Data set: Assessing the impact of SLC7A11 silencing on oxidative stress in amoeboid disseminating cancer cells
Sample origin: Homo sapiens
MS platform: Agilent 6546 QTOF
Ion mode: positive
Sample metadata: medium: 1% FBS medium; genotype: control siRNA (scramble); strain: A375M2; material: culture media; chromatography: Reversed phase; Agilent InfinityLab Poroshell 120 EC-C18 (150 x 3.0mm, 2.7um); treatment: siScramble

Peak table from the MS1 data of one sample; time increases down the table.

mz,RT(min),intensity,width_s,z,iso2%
367.126,13.58,1.0e4,4,-,-
320.154,13.61,1.9e4,6,1,-
773.261,13.66,1.0e4,4,-,-
376.144,13.66,8.0e3,5,-,-
333.245,13.70,1.8e4,6,-,-
266.168,13.81,1.4e4,6,-,-
488.291,13.88,9.0e3,4,-,-
471.212,13.90,4.1e4,11,1,-
471.176,13.91,3.6e4,6,1,-
706.209,13.95,8.2e3,10,-,-
709.186,14.11,1.8e4,9,1,-
335.100,14.13,7.1e3,11,-,-
160.040,14.13,6.5e3,8,-,-
158.958,14.15,1.1e4,158,-,-
353.111,14.15,8.9e3,9,-,-
447.286,14.18,1.1e4,16,-,-
289.136,14.20,6.7e3,8,-,-
424.105,14.28,3.5e4,5,1,-
536.274,14.30,1.8e4,5,-,-
514.293,14.30,9.5e3,4,-,-
242.280,14.35,2.5e4,6,1,-
589.444,14.35,1.1e4,16,1,-
518.313,14.35,6.1e3,33,-,-
611.426,14.40,1.6e4,11,1,-
248.139,14.46,3.4e4,7,-,-
946.372,14.46,2.8e4,5,1,22
332.595,14.46,2.5e4,6,2,-
710.187,14.46,2.1e4,6,1,-
1273.448,14.46,2.0e4,4,1,35
323.590,14.46,1.5e4,7,2,-
337.116,14.46,1.3e4,7,-,-
840.141,14.46,1.1e4,6,-,-
481.164,14.46,8.5e3,5,-,-
645.207,14.46,7.4e3,4,-,-
315.601,14.46,7.0e3,5,-,-
643.263,14.46,6.5e3,4,-,-
619.296,14.48,3.4e4,5,1,-
183.115,14.48,2.9e4,7,-,-
257.150,14.48,2.4e4,6,-,-
132.093,14.48,1.6e4,7,-,-
320.136,14.48,1.2e4,6,-,-
299.161,14.48,6.3e3,5,-,-
345.082,14.50,9.9e3,6,-,-
337.193,14.51,8.2e3,10,-,-
316.111,14.53,9.9e3,5,-,-
501.190,14.56,8.7e3,5,-,-
116.939,14.56,6.7e3,130,-,-
539.145,14.58,1.4e4,6,-,-
212.115,14.68,9.0e3,5,-,-
627.643,14.68,8.5e3,190,-,-
320.254,14.71,3.3e4,5,1,-
147.078,14.71,1.2e4,6,-,-
176.969,14.71,7.3e3,122,-,-
119.084,14.71,6.9e3,4,-,-
336.248,14.73,1.6e4,6,1,-
118.919,14.73,1.5e4,162,-,-
477.157,14.73,6.2e3,8,-,-
214.915,14.75,3.1e4,168,-,-
345.082,14.76,8.2e3,9,-,-
557.212,14.80,8.2e3,6,-,-
274.270,14.85,2.4e4,6,-,-
453.203,14.85,1.3e4,6,1,-
313.353,14.85,1.2e4,9,1,-
102.924,14.85,7.6e3,122,-,-
213.143,14.86,2.6e4,7,-,-
196.905,14.86,2.1e4,159,-,-
555.198,14.86,1.5e4,6,1,-
338.337,14.88,3.7e4,8,1,-
377.345,14.88,1.8e4,7,1,-
240.228,14.88,6.8e3,6,-,-
301.280,14.91,6.1e3,4,-,-
353.224,14.91,6.0e3,6,-,-
318.296,14.93,1.7e4,6,-,-
340.278,14.93,1.3e4,4,-,-
1023.357,14.95,3.0e4,5,1,21
501.191,14.95,1.5e4,6,-,-
1037.572,14.96,8.4e3,6,1,55
453.181,15.00,6.8e3,5,-,-
362.321,15.01,7.1e3,5,-,-
773.262,15.06,5.9e3,5,-,-
249.218,15.08,2.5e4,14,1,-
399.193,15.08,1.8e4,19,1,-
505.328,15.10,2.5e4,13,1,-
501.191,15.10,1.4e4,9,1,-
343.291,15.10,1.3e4,6,-,-
270.072,15.10,8.3e3,7,-,-
365.272,15.11,3.0e4,6,1,-
240.229,15.11,1.3e4,7,-,-
353.225,15.13,1.1e4,8,-,-
1023.357,15.18,2.2e4,8,1,25
539.146,15.18,1.2e4,7,1,-
388.132,15.18,6.8e3,5,-,-
1037.571,15.20,8.6e3,8,1,36
583.248,15.20,6.8e3,6,-,-
472.186,15.20,6.2e3,4,-,-
451.224,15.23,6.5e3,6,-,-
236.897,15.25,1.0e4,162,-,-
353.384,15.26,8.5e3,7,-,-
397.178,15.33,1.6e4,7,1,-
466.235,15.33,1.4e4,6,-,-
